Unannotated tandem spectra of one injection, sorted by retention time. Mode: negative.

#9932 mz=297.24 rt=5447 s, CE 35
BEGIN PEAKS
[94.928,2]
[153.039,2]
[155.025,5]
[167.059,2]
[169.205,4]
[171.028,10]
[183.044,36]
[183.972,10]
[185.132,39]
[195.090,3]
[197.063,8]
[198.053,3]
[198.915,4]
[212.070,3]
[226.286,2]
[227.156,4]
[237.218,5]
[239.213,6]
[251.289,7]
[254.061,2]
[261.106,3]
[261.943,26]
[268.151,2]
[279.244,100]
[281.278,6]
END PEAKS

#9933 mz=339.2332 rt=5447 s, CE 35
BEGIN PEAKS
[156.116,3]
[169.894,3]
[171.004,2]
[182.980,56]
[184.066,10]
[197.071,6]
[198.096,2]
[225.210,3]
[245.226,4]
[255.293,3]
[271.227,12]
[280.147,3]
[295.242,9]
[303.030,4]
[309.363,2]
[319.217,2]
[321.257,100]
[322.310,3]
[323.326,44]
END PEAKS

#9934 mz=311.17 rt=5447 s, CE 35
BEGIN PEAKS
[98.911,3]
[169.990,5]
[182.957,100]
[184.091,13]
[184.935,3]
[196.991,9]
[198.024,3]
[212.044,3]
[225.039,4]
[226.097,3]
[239.146,4]
[240.028,3]
[247.279,4]
[249.241,32]
[253.198,7]
[254.143,3]
[267.319,15]
[273.043,3]
[293.217,49]
END PEAKS

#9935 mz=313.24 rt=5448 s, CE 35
BEGIN PEAKS
[125.102,2]
[184.011,3]
[184.998,14]
[186.005,2]
[187.129,2]
[197.251,7]
[199.047,6]
[213.154,10]
[239.301,6]
[241.205,7]
[249.259,2]
[251.250,60]
[253.252,35]
[265.177,2]
[267.316,13]
[269.123,23]
[275.062,3]
[277.207,8]
[277.946,5]
[285.320,3]
[295.120,100]
[296.013,4]
[297.188,12]
[299.038,2]
END PEAKS

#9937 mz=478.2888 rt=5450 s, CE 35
BEGIN PEAKS
[196.064,2]
[281.264,100]
[460.132,2]
END PEAKS

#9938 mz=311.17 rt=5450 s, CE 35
BEGIN PEAKS
[170.019,5]
[183.000,100]
[184.036,15]
[185.075,4]
[197.084,9]
[198.170,5]
[213.005,3]
[225.233,4]
[239.180,9]
[247.134,5]
[249.210,27]
[253.037,2]
[267.126,13]
[293.171,56]
END PEAKS

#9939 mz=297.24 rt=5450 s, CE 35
BEGIN PEAKS
[126.953,8]
[171.031,4]
[180.905,8]
[182.952,71]
[184.016,15]
[185.135,42]
[196.792,8]
[197.811,3]
[209.192,3]
[213.183,4]
[223.266,3]
[225.170,7]
[232.934,4]
[235.072,8]
[237.226,5]
[238.221,3]
[253.188,100]
[254.042,3]
[255.223,5]
[260.083,3]
[261.154,5]
[261.954,31]
[267.301,3]
[268.864,4]
[279.270,95]
[281.122,4]
END PEAKS

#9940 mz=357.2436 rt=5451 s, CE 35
BEGIN PEAKS
[199.087,3]
[201.033,3]
[229.159,6]
[241.124,3]
[243.113,2]
[257.133,3]
[271.235,2]
[285.307,4]
[297.127,3]
[299.326,2]
[311.205,3]
[313.183,3]
[315.122,3]
[323.239,4]
[339.242,100]
[340.093,2]
[341.262,24]
END PEAKS

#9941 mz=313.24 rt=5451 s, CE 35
BEGIN PEAKS
[143.049,4]
[183.981,4]
[185.101,11]
[197.135,3]
[199.207,7]
[213.112,18]
[225.151,2]
[227.045,5]
[227.952,3]
[229.128,2]
[233.062,11]
[239.160,6]
[241.257,10]
[242.178,3]
[253.285,33]
[255.059,3]
[267.333,26]
[268.310,3]
[269.259,51]
[276.986,5]
[283.246,7]
[284.967,4]
[295.230,100]
[297.247,17]
[298.884,2]
END PEAKS

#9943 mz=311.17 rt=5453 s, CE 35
BEGIN PEAKS
[170.015,3]
[182.999,100]
[184.032,18]
[197.037,7]
[239.143,3]
[247.263,4]
[249.205,29]
[265.228,3]
[267.098,10]
[269.041,4]
[283.219,2]
[293.147,28]
[295.169,3]
END PEAKS

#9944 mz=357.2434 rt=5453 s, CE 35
BEGIN PEAKS
[171.102,2]
[187.135,3]
[201.055,3]
[215.006,3]
[257.195,4]
[263.328,2]
[271.150,2]
[285.212,4]
[295.107,4]
[297.240,6]
[299.254,3]
[315.282,2]
[323.328,6]
[339.345,100]
[341.287,24]
END PEAKS

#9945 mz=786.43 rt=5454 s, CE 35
BEGIN PEAKS
[228.884,2]
[441.488,3]
[453.188,5]
[454.263,17]
[455.289,16]
[456.273,100]
[654.449,3]
[670.580,3]
[702.214,10]
[748.422,12]
[749.188,7]
[750.584,21]
[755.890,3]
[767.800,3]
[769.255,5]
END PEAKS

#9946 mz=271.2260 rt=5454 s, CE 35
BEGIN PEAKS
[87.037,3]
[92.892,2]
[186.834,6]
[197.251,16]
[200.828,5]
[203.185,2]
[208.966,4]
[211.073,4]
[213.061,3]
[225.237,52]
[226.983,19]
[235.177,14]
[242.306,3]
[253.290,100]
[255.248,7]
END PEAKS

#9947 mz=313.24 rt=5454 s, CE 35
BEGIN PEAKS
[183.215,5]
[183.956,4]
[185.028,14]
[185.911,13]
[197.060,3]
[211.093,8]
[213.263,13]
[223.189,4]
[229.079,5]
[241.249,11]
[253.223,52]
[255.174,3]
[267.170,11]
[268.327,5]
[269.252,15]
[277.255,7]
[278.185,3]
[284.134,3]
[295.291,100]
[297.041,6]
END PEAKS

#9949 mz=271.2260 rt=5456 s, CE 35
BEGIN PEAKS
[109.052,5]
[129.979,2]
[165.116,3]
[197.236,5]
[225.270,42]
[227.178,25]
[227.933,4]
[235.199,8]
[253.209,100]
END PEAKS

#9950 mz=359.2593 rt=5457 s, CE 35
BEGIN PEAKS
[341.311,100]
[343.474,2]
END PEAKS

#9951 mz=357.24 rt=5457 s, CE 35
BEGIN PEAKS
[170.963,3]
[229.196,5]
[245.105,3]
[257.200,2]
[263.312,2]
[271.173,3]
[285.311,6]
[295.183,2]
[299.262,3]
[300.998,3]
[321.179,4]
[322.212,5]
[339.327,100]
[340.395,2]
[341.259,20]
END PEAKS

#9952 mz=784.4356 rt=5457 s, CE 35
BEGIN PEAKS
[270.972,2]
[441.336,7]
[454.260,15]
[455.260,16]
[456.208,100]
[468.808,4]
[524.002,2]
[575.510,4]
[661.951,2]
[686.310,4]
[721.596,6]
[740.053,4]
[748.674,11]
[750.504,15]
[768.493,7]
END PEAKS

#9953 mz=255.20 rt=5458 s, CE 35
BEGIN PEAKS
[183.165,3]
[211.262,100]
[236.281,3]
[237.189,58]
END PEAKS

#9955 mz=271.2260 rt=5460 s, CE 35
BEGIN PEAKS
[147.001,2]
[165.085,4]
[197.162,7]
[199.073,4]
[210.886,4]
[213.256,4]
[225.173,36]
[227.195,33]
[227.838,2]
[228.831,6]
[235.127,19]
[243.192,8]
[249.048,2]
[251.203,5]
[253.242,100]
[255.165,10]
END PEAKS

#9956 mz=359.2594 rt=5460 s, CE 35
BEGIN PEAKS
[341.305,100]
[343.247,3]
END PEAKS

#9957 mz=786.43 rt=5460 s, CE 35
BEGIN PEAKS
[454.198,19]
[455.377,30]
[456.315,100]
[742.635,2]
[748.037,6]
[748.647,6]
[750.143,9]
[750.821,4]
[768.625,3]
END PEAKS

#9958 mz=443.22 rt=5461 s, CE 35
BEGIN PEAKS
[144.933,6]
[197.198,12]
[223.224,12]
[242.935,6]
[245.114,6]
[269.322,10]
[277.308,9]
[287.199,11]
[293.034,61]
[295.265,7]
[353.403,89]
[355.377,8]
[359.292,22]
[385.050,9]
[387.397,100]
[389.209,15]
[397.267,49]
[399.105,61]
[401.317,10]
[402.942,13]
[407.271,21]
[407.934,6]
[409.090,17]
[411.834,8]
[424.347,10]
[425.278,83]
[426.082,14]
[427.087,15]
END PEAKS

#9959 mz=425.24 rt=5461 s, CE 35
BEGIN PEAKS
[153.941,7]
[160.973,5]
[170.859,8]
[183.891,4]
[209.177,5]
[228.812,4]
[250.790,6]
[263.313,5]
[267.089,13]
[291.064,7]
[315.181,14]
[323.323,5]
[351.373,18]
[353.378,21]
[357.320,16]
[362.982,15]
[364.320,5]
[367.023,9]
[371.323,20]
[380.194,7]
[381.361,29]
[381.993,9]
[388.273,18]
[389.237,11]
[390.004,8]
[404.967,8]
[407.344,100]
[408.266,11]
END PEAKS

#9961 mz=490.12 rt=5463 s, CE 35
BEGIN PEAKS
[446.501,3]
[452.222,4]
[454.204,100]
[471.676,2]
[472.756,2]
END PEAKS

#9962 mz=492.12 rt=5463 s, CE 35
BEGIN PEAKS
[263.175,2]
[446.187,6]
[447.308,5]
[449.240,2]
[454.240,55]
[455.675,47]
[456.368,100]
[457.239,6]
[473.389,5]
[474.360,3]
[483.210,4]
END PEAKS

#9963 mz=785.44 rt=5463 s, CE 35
BEGIN PEAKS
[353.379,2]
[421.275,3]
[440.108,7]
[454.248,100]
[455.325,59]
[541.204,3]
[621.916,2]
[707.115,8]
[743.231,4]
[748.583,6]
[749.634,29]
[767.608,5]
END PEAKS

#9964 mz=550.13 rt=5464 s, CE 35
BEGIN PEAKS
[201.943,14]
[219.905,100]
[241.050,5]
[260.910,9]
[283.974,4]
[285.168,4]
[313.056,3]
[326.236,4]
[395.039,3]
[418.710,4]
[438.068,3]
[454.218,49]
[458.932,7]
[460.260,2]
[462.425,12]
[474.438,2]
[476.117,4]
[490.370,4]
[504.463,6]
[505.983,12]
[506.700,16]
[513.844,50]
[514.598,7]
[531.245,9]
[532.233,3]
[533.222,10]
[534.940,11]
[541.005,4]
END PEAKS

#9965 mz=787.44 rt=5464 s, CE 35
BEGIN PEAKS
[387.664,11]
[397.014,4]
[405.301,2]
[441.830,5]
[454.281,2]
[456.274,100]
[457.406,83]
[501.316,15]
[671.242,3]
[733.767,6]
[741.721,9]
[743.048,3]
[749.855,16]
[750.784,29]
[751.509,35]
[769.410,2]
[770.374,9]
[783.036,9]
END PEAKS

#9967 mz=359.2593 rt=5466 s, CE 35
BEGIN PEAKS
[341.357,100]
[343.280,3]
END PEAKS

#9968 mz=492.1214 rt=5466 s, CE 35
BEGIN PEAKS
[249.045,2]
[295.318,4]
[337.162,2]
[400.213,2]
[405.688,5]
[420.274,3]
[445.201,4]
[446.002,4]
[447.660,6]
[448.273,3]
[454.232,67]
[455.658,49]
[456.273,100]
[457.224,5]
[459.326,3]
[463.743,3]
[473.261,4]
[474.086,3]
[475.146,10]
[476.166,3]
END PEAKS

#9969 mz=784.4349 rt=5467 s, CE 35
BEGIN PEAKS
[439.302,6]
[446.019,3]
[454.216,100]
[456.465,3]
[721.362,4]
[748.563,26]
[757.385,5]
[766.182,4]
END PEAKS

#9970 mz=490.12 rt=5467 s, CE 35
BEGIN PEAKS
[436.016,2]
[445.463,2]
[446.374,3]
[452.135,4]
[454.291,100]
[471.662,3]
[487.562,2]
END PEAKS

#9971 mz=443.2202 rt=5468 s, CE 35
BEGIN PEAKS
[162.979,5]
[243.044,5]
[275.290,14]
[293.072,72]
[311.104,6]
[317.321,5]
[343.175,8]
[351.367,7]
[352.283,5]
[353.335,48]
[355.294,19]
[359.112,4]
[359.815,5]
[361.214,4]
[372.899,12]
[380.095,5]
[381.287,7]
[387.278,100]
[388.409,34]
[389.315,35]
[390.431,9]
[397.278,63]
[398.197,4]
[399.473,10]
[407.235,4]
[408.306,8]
[414.838,10]
[425.434,26]
END PEAKS

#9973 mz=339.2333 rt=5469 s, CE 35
BEGIN PEAKS
[183.020,67]
[184.122,9]
[196.965,6]
[198.965,3]
[227.156,2]
[239.283,4]
[253.246,2]
[271.272,4]
[285.143,3]
[295.266,14]
[303.283,4]
[311.182,3]
[321.256,100]
[322.212,5]
[323.325,58]
END PEAKS

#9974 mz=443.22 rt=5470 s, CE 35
BEGIN PEAKS
[151.050,11]
[165.139,11]
[216.129,11]
[225.151,11]
[237.292,18]
[269.138,9]
[270.819,18]
[293.030,82]
[295.308,17]
[296.717,9]
[300.248,10]
[313.684,15]
[315.203,10]
[331.298,11]
[339.152,11]
[342.197,10]
[353.319,66]
[359.225,8]
[366.966,9]
[378.761,17]
[385.469,13]
[387.393,92]
[389.376,33]
[397.337,34]
[399.186,94]
[407.113,34]
[407.855,22]
[425.352,100]
END PEAKS

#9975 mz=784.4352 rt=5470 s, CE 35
BEGIN PEAKS
[439.199,6]
[452.307,10]
[454.262,100]
[471.428,3]
[545.126,2]
[724.861,2]
[737.956,9]
[746.727,6]
[748.246,12]
[748.985,6]
[754.002,7]
[766.340,8]
END PEAKS

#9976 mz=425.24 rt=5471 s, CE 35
BEGIN PEAKS
[192.986,5]
[201.083,2]
[209.115,2]
[241.142,5]
[252.961,4]
[255.182,6]
[265.173,17]
[281.232,5]
[285.050,2]
[297.016,2]
[303.299,3]
[329.340,2]
[335.699,5]
[339.225,9]
[344.309,3]
[345.169,3]
[353.153,53]
[357.400,12]
[363.784,17]
[366.124,3]
[371.244,16]
[379.322,37]
[380.735,4]
[389.208,12]
[396.346,6]
[397.860,5]
[407.257,100]
[409.104,4]
END PEAKS

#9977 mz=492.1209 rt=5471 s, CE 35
BEGIN PEAKS
[239.968,2]
[429.528,2]
[446.485,2]
[448.163,2]
[450.551,2]
[454.296,57]
[455.423,20]
[456.249,100]
[473.307,6]
[474.501,7]
[475.486,2]
END PEAKS

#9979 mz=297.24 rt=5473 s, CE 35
BEGIN PEAKS
[169.113,33]
[183.042,37]
[183.946,7]
[185.191,8]
[197.092,3]
[199.183,2]
[202.961,4]
[213.215,3]
[227.078,2]
[253.291,56]
[255.203,2]
[260.927,4]
[261.931,11]
[279.260,100]
[280.053,4]
END PEAKS

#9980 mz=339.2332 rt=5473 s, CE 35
BEGIN PEAKS
[155.992,3]
[169.929,5]
[182.949,50]
[184.051,5]
[197.072,2]
[240.187,3]
[271.291,8]
[277.284,4]
[293.246,4]
[295.167,4]
[307.336,3]
[321.280,100]
[322.111,4]
[323.267,53]
END PEAKS

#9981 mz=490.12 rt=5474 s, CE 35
BEGIN PEAKS
[443.273,3]
[454.144,100]
[471.318,4]
[472.532,3]
END PEAKS

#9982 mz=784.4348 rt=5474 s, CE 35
BEGIN PEAKS
[439.130,5]
[453.089,4]
[454.232,100]
[456.217,3]
[659.376,2]
[700.063,4]
[737.648,2]
[748.586,34]
[765.988,3]
END PEAKS

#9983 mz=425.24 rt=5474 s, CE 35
BEGIN PEAKS
[145.099,8]
[173.082,6]
[186.875,5]
[236.964,6]
[277.093,10]
[297.835,9]
[311.246,6]
[313.263,30]
[331.048,11]
[341.417,25]
[345.901,7]
[353.234,26]
[362.338,11]
[363.315,18]
[365.154,8]
[368.049,12]
[369.291,20]
[379.165,19]
[379.837,12]
[381.352,12]
[383.087,10]
[387.365,7]
[388.389,5]
[389.317,9]
[395.414,9]
[397.185,7]
[407.392,100]
[409.308,10]
END PEAKS

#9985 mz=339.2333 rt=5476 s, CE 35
BEGIN PEAKS
[170.051,2]
[183.007,49]
[183.999,5]
[197.051,14]
[244.894,4]
[253.224,2]
[277.327,5]
[281.204,5]
[285.257,3]
[295.281,6]
[311.269,3]
[321.252,100]
[323.279,32]
END PEAKS

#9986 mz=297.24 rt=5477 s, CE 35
BEGIN PEAKS
[169.053,29]
[171.149,3]
[182.973,30]
[184.018,10]
[185.108,5]
[197.046,5]
[197.941,3]
[213.135,2]
[229.113,3]
[237.224,2]
[261.925,20]
[279.308,100]
END PEAKS

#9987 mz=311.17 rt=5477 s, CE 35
BEGIN PEAKS
[170.011,9]
[183.018,100]
[184.017,16]
[197.025,8]
[198.017,4]
[210.964,2]
[211.932,5]
[239.209,5]
[240.095,2]
[247.273,9]
[253.303,3]
[267.323,8]
[268.273,2]
[293.215,39]
END PEAKS

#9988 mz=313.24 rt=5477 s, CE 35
BEGIN PEAKS
[184.080,3]
[185.088,10]
[198.991,4]
[213.098,24]
[214.173,3]
[227.275,5]
[240.882,4]
[245.267,2]
[247.154,2]
[251.298,44]
[253.226,37]
[266.870,8]
[267.934,6]
[269.280,33]
[271.160,3]
[293.110,4]
[295.272,100]
[297.328,4]
[298.311,3]
END PEAKS

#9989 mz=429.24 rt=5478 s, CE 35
BEGIN PEAKS
[140.940,5]
[181.925,7]
[195.075,7]
[201.231,20]
[219.125,3]
[233.260,4]
[248.238,9]
[263.288,11]
[273.094,3]
[281.298,5]
[302.328,4]
[313.291,12]
[323.328,6]
[341.321,70]
[349.332,50]
[360.431,19]
[369.060,6]
[371.316,14]
[374.227,8]
[383.231,25]
[384.426,13]
[385.408,52]
[393.280,20]
[394.211,21]
[402.123,4]
[411.256,100]
[412.033,6]
[413.282,14]
END PEAKS

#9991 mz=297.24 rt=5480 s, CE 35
BEGIN PEAKS
[167.128,3]
[169.197,35]
[171.175,5]
[183.064,26]
[184.107,8]
[185.039,4]
[197.007,6]
[211.108,2]
[212.209,4]
[225.266,2]
[251.275,7]
[253.216,67]
[261.844,13]
[269.161,2]
[279.305,100]
END PEAKS

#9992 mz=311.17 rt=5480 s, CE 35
BEGIN PEAKS
[169.992,5]
[182.972,100]
[184.001,19]
[185.036,3]
[197.084,15]
[198.145,7]
[212.043,5]
[225.911,3]
[247.265,10]
[253.161,5]
[267.139,9]
[293.246,36]
END PEAKS

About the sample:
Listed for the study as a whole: food metagenome, blank sample
MS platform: LTQ-FT (Thermo Fisher Scientific)
Sample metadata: food: Liquid milk; organism: food metagenome
Title: Untargeted metabolome analysis of foods using LC-MS (1)
